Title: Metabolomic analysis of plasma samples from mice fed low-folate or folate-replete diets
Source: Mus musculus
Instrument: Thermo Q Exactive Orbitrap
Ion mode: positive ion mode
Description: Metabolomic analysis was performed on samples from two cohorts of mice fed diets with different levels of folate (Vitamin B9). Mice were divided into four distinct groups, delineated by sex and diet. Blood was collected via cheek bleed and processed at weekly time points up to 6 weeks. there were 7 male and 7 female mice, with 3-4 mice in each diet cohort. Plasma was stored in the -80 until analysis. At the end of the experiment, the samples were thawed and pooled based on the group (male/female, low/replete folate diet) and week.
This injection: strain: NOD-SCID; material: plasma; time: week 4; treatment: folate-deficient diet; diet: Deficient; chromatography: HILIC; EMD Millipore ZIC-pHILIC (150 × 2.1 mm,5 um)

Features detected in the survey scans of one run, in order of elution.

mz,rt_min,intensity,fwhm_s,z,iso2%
158.154,19.65,1.8e5,117,-,-
109.101,19.65,1.4e5,113,-,-
276.196,19.67,2.7e5,88,1,-
228.196,19.67,2.2e5,94,-,-
213.095,19.67,2.0e5,80,-,-
168.138,19.67,1.6e5,90,-,-
273.960,19.67,1.0e5,36,-,-
311.945,19.69,1.2e5,38,-,-
186.124,19.69,1.1e5,113,-,-
405.199,19.71,2.8e5,61,1,-
152.047,19.73,2.8e5,110,-,-
155.107,19.73,2.3e5,115,-,-
128.071,19.75,9.6e4,109,-,-
88.076,19.77,6.1e5,124,-,-
154.044,19.77,8.7e4,80,-,-
95.060,19.79,8.3e5,251,1,-
214.099,19.79,2.9e5,75,-,-
74.096,19.79,8.7e4,108,-,-
162.076,19.79,8.7e4,108,-,-
236.073,19.81,3.0e5,62,-,-
123.040,19.81,1.8e5,80,-,-
198.001,19.81,1.6e5,58,-,-
193.095,19.81,1.6e5,45,-,-
212.109,19.81,1.2e5,71,-,-
313.176,19.81,1.0e5,84,-,-
212.087,19.83,3.1e5,74,-,-
144.066,19.83,8.8e4,106,-,-
296.926,19.85,1.9e5,54,-,-
168.069,19.87,3.4e5,73,-,-
374.903,19.87,3.2e5,50,-,-
351.937,19.87,1.8e5,35,-,-
86.060,19.89,1.3e5,116,-,-
111.055,19.89,1.2e5,109,-,-
120.024,19.89,1.2e5,67,-,-
139.050,19.89,1.0e5,90,-,-
173.137,19.89,8.4e4,86,-,-
102.055,19.91,8.4e5,279,-,-
119.040,19.91,1.1e5,66,-,-
97.991,19.91,1.0e5,69,-,-
112.087,19.93,5.8e5,118,-,-
104.071,19.93,2.7e5,83,-,-
212.015,19.93,1.4e5,39,-,-
212.082,19.93,1.1e5,10,-,-
103.955,19.93,1.1e5,111,-,-
212.085,19.96,3.0e5,79,-,-
438.841,19.96,1.3e5,50,-,-
194.085,19.98,3.1e5,78,-,-
212.104,19.98,2.4e5,68,-,-
274.944,19.98,1.6e5,47,-,-
352.921,19.98,1.3e5,36,-,-
197.017,19.98,1.1e5,58,-,-
1015.654,22.62,9.0e4,3,-,-
1015.654,27.03,7.8e4,4,-,-
1095.527,27.03,7.9e4,2,-,-
1079.714,27.18,8.8e4,2,-,-
1091.660,27.23,1.1e5,2,-,-
1073.675,27.28,8.0e4,2,-,-
1073.557,27.30,7.8e4,2,-,-
1063.894,27.32,7.8e4,2,-,-
1092.036,27.33,9.2e4,2,-,-
1095.357,27.36,9.3e4,1,-,-
1015.819,27.37,8.8e4,3,-,-
1015.486,27.40,8.6e4,7,-,-
1028.902,27.40,8.2e4,1,-,-
1035.122,27.43,7.9e4,2,-,-
1085.669,27.44,7.8e4,2,-,-
1089.654,27.44,1.5e5,3,-,-
1074.360,27.44,8.2e4,3,-,-
1089.156,27.45,8.5e4,3,-,-
1069.526,27.46,9.8e4,2,-,-
1054.909,27.47,1.3e5,1,-,-
1092.280,27.47,8.2e4,4,-,-
1045.278,27.47,8.0e4,2,-,-
1091.784,27.47,1.3e5,4,-,-
1092.405,27.47,1.1e5,3,-,-
1091.061,27.47,9.0e4,3,-,-
1050.846,27.47,8.2e4,3,-,-
1015.652,27.48,9.4e4,4,-,-
1091.536,27.48,1.9e5,5,2,-
1092.750,27.48,8.0e4,2,-,-
1096.239,27.49,1.1e5,2,-,-
1068.298,27.49,9.8e4,2,-,-
1080.332,27.49,9.5e4,2,-,-
1088.722,27.49,8.6e4,2,-,-
1074.013,27.49,8.2e4,2,-,-
1094.028,27.49,7.8e4,4,-,-
1089.529,27.49,1.4e5,3,-,-
1073.968,27.50,1.3e5,2,-,-
1088.149,27.50,1.1e5,2,-,-
1029.708,27.50,7.9e4,2,-,-
1074.793,27.50,7.8e4,3,-,-
1059.385,27.50,7.8e4,1,-,-
1091.285,27.51,9.3e4,5,-,-
1092.711,27.51,8.1e4,2,-,-
1023.310,27.51,7.8e4,2,-,-
1090.557,27.52,1.5e5,2,-,-
1090.925,27.52,1.4e5,3,-,-
1066.930,27.52,9.1e4,1,-,-
1064.183,27.52,1.1e5,3,-,-
1090.967,27.52,8.9e4,2,-,-
1071.176,27.52,8.4e4,2,-,-
1068.143,27.53,9.9e4,2,-,-
1060.302,27.53,9.7e4,3,-,-
1089.651,27.53,1.8e5,3,-,-
1091.408,27.53,1.5e5,6,2,-
1091.659,27.53,1.6e5,3,-,-
1089.162,27.53,1.4e5,3,-,-
1028.318,27.53,1.1e5,2,-,-
1059.605,27.53,9.3e4,2,-,-
1040.813,27.53,7.9e4,3,2,-
1055.370,27.54,1.3e5,4,-,-
1079.347,27.54,7.8e4,2,-,-
1089.033,27.54,1.4e5,2,-,-
1092.283,27.54,1.3e5,4,-,-
1074.858,27.54,1.3e5,3,-,-
1057.726,27.54,1.1e5,3,-,-
1083.871,27.54,9.0e4,2,-,-
1050.148,27.54,8.3e4,2,-,-
1070.762,27.55,1.1e5,2,-,-
1027.035,27.55,1.7e5,2,-,-
1063.588,27.55,1.2e5,2,-,-
1087.055,27.56,1.6e5,2,-,-
1043.220,27.56,1.5e5,1,-,-
1089.276,27.56,1.4e5,4,1,-
1020.815,27.56,1.0e5,2,-,-
1050.227,27.56,8.5e4,3,-,-
1057.248,27.56,7.8e4,1,-,-
1035.127,27.56,1.0e5,2,-,-
1041.010,27.57,1.7e5,3,-,-
1034.029,27.57,9.2e4,1,-,-
1089.405,27.57,2.0e5,2,-,-
1076.232,27.57,1.3e5,5,-,-
1090.076,27.57,7.9e4,7,-,-
1078.763,27.57,1.1e5,2,-,-
1049.434,27.57,1.1e5,2,-,-
1061.996,27.57,1.0e5,1,-,-
1018.930,27.57,8.2e4,1,-,-
1060.517,27.58,1.5e5,3,-,-
1053.430,27.58,1.0e5,3,-,-
1045.647,27.58,9.4e4,3,-,-
1095.983,27.58,8.0e4,1,-,-
1095.582,27.58,1.2e5,2,-,-
1046.486,27.58,9.6e4,1,-,-
1015.319,27.59,1.2e5,3,-,-
1046.424,27.59,1.0e5,2,-,-
1073.993,27.59,8.4e4,2,2,-
1089.912,27.59,1.8e5,2,-,-
1075.048,27.59,1.4e5,1,-,-
1091.533,27.59,1.4e5,3,-,-
1063.739,27.59,1.1e5,3,-,-
1068.019,27.59,8.6e4,2,-,-
1023.449,27.60,1.0e5,2,-,-
1043.857,27.60,9.6e4,2,-,-
1073.208,27.60,9.3e4,2,-,-
1022.323,27.60,9.3e4,3,-,-
1092.163,27.60,8.5e4,3,-,-
1089.531,27.60,1.4e5,7,-,-
1083.893,27.61,9.1e4,2,-,-
1065.594,27.61,8.9e4,2,-,-
1079.089,27.61,8.1e4,2,-,-
1089.906,27.61,1.3e5,4,-,-
1073.271,27.61,1.1e5,3,-,-
1007.273,27.61,1.1e5,2,-,-
1095.835,27.61,1.0e5,2,-,-
1015.649,27.61,9.1e4,2,-,-
1041.528,27.61,8.1e4,2,-,-
1091.906,27.62,1.6e5,1,-,-
1031.758,27.62,1.0e5,3,-,-
1092.654,27.62,9.1e4,3,-,-
1042.474,27.63,1.3e5,2,-,-
1024.031,27.63,1.1e5,2,-,-
1091.786,27.63,9.6e4,6,-,-
1092.408,27.63,8.2e4,2,-,-
1075.103,27.63,8.0e4,3,-,-
1089.282,27.63,8.8e4,3,-,-
1090.031,27.64,1.2e5,2,-,-
1035.389,27.64,7.9e4,2,-,-
1048.857,27.64,9.2e4,2,-,-
1058.694,27.65,1.4e5,2,-,-
1036.037,27.65,1.2e5,2,-,-
1089.409,27.65,1.4e5,2,-,-
1029.069,27.65,1.0e5,2,-,-
1042.082,27.66,1.1e5,2,-,-
1030.377,27.66,8.9e4,1,-,-
1050.076,27.66,7.8e4,3,-,-
1092.159,27.66,1.3e5,2,-,-
1097.742,27.66,9.7e4,1,-,-
1092.036,27.66,9.5e4,7,-,-
1021.634,27.66,9.5e4,2,-,-
1015.487,27.66,8.3e4,4,2,-
1082.867,27.66,7.8e4,2,-,-
1057.878,27.67,7.7e4,2,-,-
1090.531,27.68,7.9e4,3,-,-
1022.414,27.69,9.3e4,2,-,-
1091.216,27.70,8.1e4,1,-,-
1073.131,27.70,8.3e4,2,-,-
1027.076,27.71,8.0e4,4,2,-
1073.446,27.73,8.0e4,1,-,-
1028.654,27.73,7.9e4,3,-,-
1073.574,27.73,7.8e4,2,-,-
1049.452,27.73,8.3e4,2,-,-
1089.905,27.76,1.0e5,2,-,-
1089.285,27.82,7.7e4,2,-,-
1031.857,27.86,8.2e4,2,-,-
